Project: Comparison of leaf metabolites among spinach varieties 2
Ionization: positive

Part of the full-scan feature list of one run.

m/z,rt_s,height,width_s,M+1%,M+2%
502.564,1232,1.7e4,15,-,-
368.546,1232,1.4e4,7,-,-
552.807,1234,3.8e4,7,-,-
536.271,1234,3.7e4,5,-,-
460.684,1234,1.4e4,13,-,-
614.226,1235,4.3e4,11,-,-
789.713,1235,3.8e4,7,-,-
394.864,1235,3.3e4,15,-,-
502.552,1235,2.7e4,11,-,-
425.238,1235,2.7e4,15,-,-
460.671,1235,2.4e4,9,-,-
359.742,1235,1.8e4,61,-,-
381.036,1235,1.3e4,39,-,-
345.507,1235,1.3e4,13,-,-
552.802,1237,3.3e4,37,-,-
1123.675,1237,1.7e4,61,90,-
142.098,1237,1.5e4,65,-,-
1097.715,1237,1.3e4,7,-,-
1105.544,1239,2.8e4,17,-,-
462.161,1239,2.5e4,9,-,-
368.529,1239,2.2e4,11,-,-
552.787,1241,4.2e4,17,-,-
789.686,1241,3.7e4,15,-,-
394.849,1241,3.4e4,11,-,-
467.159,1241,3.0e4,9,-,-
611.287,1241,2.1e4,100,-,-
223.556,1241,1.3e4,28,-,-
789.675,1243,2.8e4,11,-,-
359.738,1243,2.0e4,59,-,-
425.211,1243,1.8e4,11,-,-
368.525,1243,1.7e4,13,-,-
179.868,1243,1.6e4,63,-,-
690.969,1245,3.7e4,15,-,-
614.197,1245,3.5e4,11,-,-
552.779,1245,3.2e4,15,-,-
394.843,1245,2.4e4,13,-,-
460.652,1245,2.1e4,15,-,-
502.528,1245,1.9e4,11,-,-
502.519,1245,1.6e4,15,-,-
179.870,1245,1.3e4,40,-,-
215.843,1247,1.9e4,69,-,-
425.234,1250,1.9e4,16,-,-
789.700,1252,3.6e4,15,-,-
552.795,1252,3.5e4,20,-,-
502.544,1252,2.6e4,11,-,-
215.842,1252,1.7e4,42,-,-
552.809,1254,4.5e4,15,-,-
789.715,1254,3.9e4,30,-,-
359.732,1254,2.1e4,61,-,-
179.869,1254,1.6e4,63,-,-
614.249,1256,4.2e4,6,-,-
394.879,1256,3.4e4,15,-,-
789.740,1256,3.3e4,8,-,-
460.146,1256,2.7e4,9,-,-
502.571,1256,2.7e4,19,-,-
266.233,1258,1.9e4,41,-,-
539.582,1258,1.8e4,42,-,-
921.332,1260,3.1e4,37,-,-
469.354,1260,1.3e4,39,-,-
552.816,1261,4.1e4,15,-,-
394.871,1261,3.7e4,17,-,-
425.246,1261,3.4e4,15,-,-
1381.977,1261,3.1e4,7,-,-
502.561,1261,2.8e4,15,-,-
345.514,1261,1.6e4,15,-,-
691.029,1265,3.1e4,7,-,-
552.825,1265,2.7e4,8,-,-
656.218,1265,2.2e4,9,-,-
394.874,1265,1.9e4,21,-,-
269.805,1265,1.7e4,63,-,-
394.865,1271,2.9e4,13,-,-
1105.588,1273,3.0e4,30,-,-
539.595,1275,1.9e4,13,-,-
541.615,1275,1.5e4,52,-,-
289.165,1277,4.0e4,8,-,-
425.231,1277,2.5e4,13,-,-
656.219,1280,2.6e4,9,-,-
142.098,1280,1.4e4,55,-,-
368.537,1282,3.2e4,40,-,-
345.504,1282,2.2e4,21,-,-
359.737,1282,2.0e4,34,-,-
539.606,1282,1.9e4,13,-,-
325.179,1282,1.4e4,21,-,-
839.334,1284,2.9e4,11,-,-
368.544,1284,2.8e4,34,-,-
589.192,1284,2.5e4,6,-,-
552.780,1286,2.1e4,15,-,-
394.845,1286,1.4e4,12,-,-
1381.967,1292,3.3e4,13,-,-
502.560,1292,2.8e4,19,-,-
482.640,1292,1.5e4,8,-,-
502.547,1294,3.8e4,34,-,-
425.235,1294,3.5e4,8,-,-
460.671,1294,3.4e4,23,-,-
345.504,1294,1.8e4,20,-,-
327.628,1294,1.5e4,86,-,-
671.182,1296,2.9e4,8,-,-
552.812,1298,4.3e4,19,-,-
789.721,1298,4.2e4,25,-,-
425.240,1298,3.6e4,43,-,-
460.678,1298,3.6e4,25,-,-
502.554,1298,3.2e4,26,-,-
269.803,1298,2.1e4,16,-,-
610.271,1298,2.1e4,11,-,-
215.843,1298,1.6e4,74,-,-
223.555,1298,1.3e4,20,-,-
394.871,1299,2.8e4,13,-,-
266.233,1299,1.7e4,23,-,-
381.036,1299,1.6e4,13,-,-
368.542,1301,2.2e4,62,-,-
539.583,1301,1.6e4,14,-,-
539.613,1301,1.5e4,26,-,-
541.281,1303,2.8e4,67,-,-
503.192,1303,2.5e4,7,-,-
359.735,1303,2.4e4,14,-,-
405.207,1303,1.6e4,586,-,-
405.458,1303,1.4e4,41,-,-
379.039,1305,4.3e4,228,-,-
789.684,1305,4.0e4,21,-,-
502.538,1305,3.6e4,9,-,-
368.530,1305,2.3e4,23,-,-
552.786,1308,4.5e4,14,-,-
925.910,1308,3.4e4,7,-,-
1105.539,1308,3.3e4,18,-,-
921.290,1308,2.7e4,16,-,-
812.422,1308,2.1e4,13,-,-
552.772,1310,4.3e4,14,-,-
502.531,1310,2.6e4,9,-,-
460.653,1310,2.1e4,18,-,-
345.484,1310,1.9e4,14,-,-
179.868,1310,1.4e4,30,-,-
223.558,1310,1.3e4,16,-,-
394.848,1312,3.0e4,18,-,-
425.220,1312,2.7e4,12,-,-
368.525,1312,1.7e4,25,-,-
614.193,1314,4.4e4,18,-,-
458.203,1314,3.5e4,9,-,-
425.214,1314,2.3e4,10,-,-
698.287,1315,4.4e4,7,-,-
519.208,1315,4.0e4,7,-,-
394.838,1315,3.8e4,18,-,-
425.210,1315,3.7e4,11,-,-
502.520,1315,3.6e4,16,-,-
460.644,1315,3.3e4,10,-,-
236.185,1315,2.6e4,51,-,-
672.250,1315,2.6e4,7,-,-
637.213,1315,2.6e4,9,-,-
368.518,1315,2.4e4,12,-,-
502.540,1317,3.6e4,9,-,-
427.285,1317,3.5e4,7,-,-
425.228,1317,3.2e4,19,-,-
921.313,1319,3.4e4,65,-,-
552.796,1322,4.5e4,12,-,-
771.270,1322,4.5e4,9,43,-
269.804,1322,1.8e4,32,-,-
179.869,1322,1.6e4,11,-,-
394.859,1324,4.1e4,15,-,-
479.301,1324,3.0e4,6,-,-
539.590,1324,1.7e4,13,-,-
502.559,1328,2.5e4,22,-,-
269.806,1328,2.2e4,9,-,-
539.600,1328,2.0e4,85,-,-
215.844,1328,1.9e4,11,-,-
502.564,1328,1.5e4,13,-,-
425.232,1330,3.4e4,28,-,-
368.538,1330,2.8e4,18,-,-
691.013,1332,3.0e4,21,-,-
552.819,1332,2.4e4,15,-,-
394.873,1332,2.2e4,23,-,-
460.686,1332,1.8e4,19,-,-
425.251,1332,1.6e4,9,-,-
491.300,1332,1.5e4,22,-,-
789.710,1334,4.1e4,24,-,-
425.244,1334,2.2e4,22,-,-
789.717,1336,4.6e4,18,-,-
394.867,1336,4.2e4,10,-,-
368.542,1336,2.7e4,15,-,-
810.887,1336,2.1e4,583,-,-
1300.040,1336,1.6e4,12,-,-
425.238,1337,3.5e4,10,-,-
502.552,1337,3.5e4,12,-,-
460.673,1337,3.5e4,10,-,-
1105.579,1337,3.3e4,31,-,-
345.508,1337,2.1e4,17,-,-
381.036,1339,1.6e4,40,-,-
469.354,1339,1.4e4,24,-,-
1281.569,1341,2.5e4,7,-,-
394.853,1343,4.0e4,9,-,-
520.276,1343,3.9e4,7,-,-
425.221,1343,3.3e4,32,-,-
266.233,1343,2.0e4,33,-,-
327.627,1343,1.3e4,30,-,-
552.769,1345,2.4e4,12,-,-
690.952,1345,2.3e4,9,-,-
552.807,1347,3.3e4,12,-,-
460.678,1347,2.4e4,37,-,-
1120.726,1347,2.4e4,148,-,-
179.868,1347,1.3e4,34,-,-
252.087,1349,4.0e4,9,-,-
425.218,1349,2.5e4,14,-,-
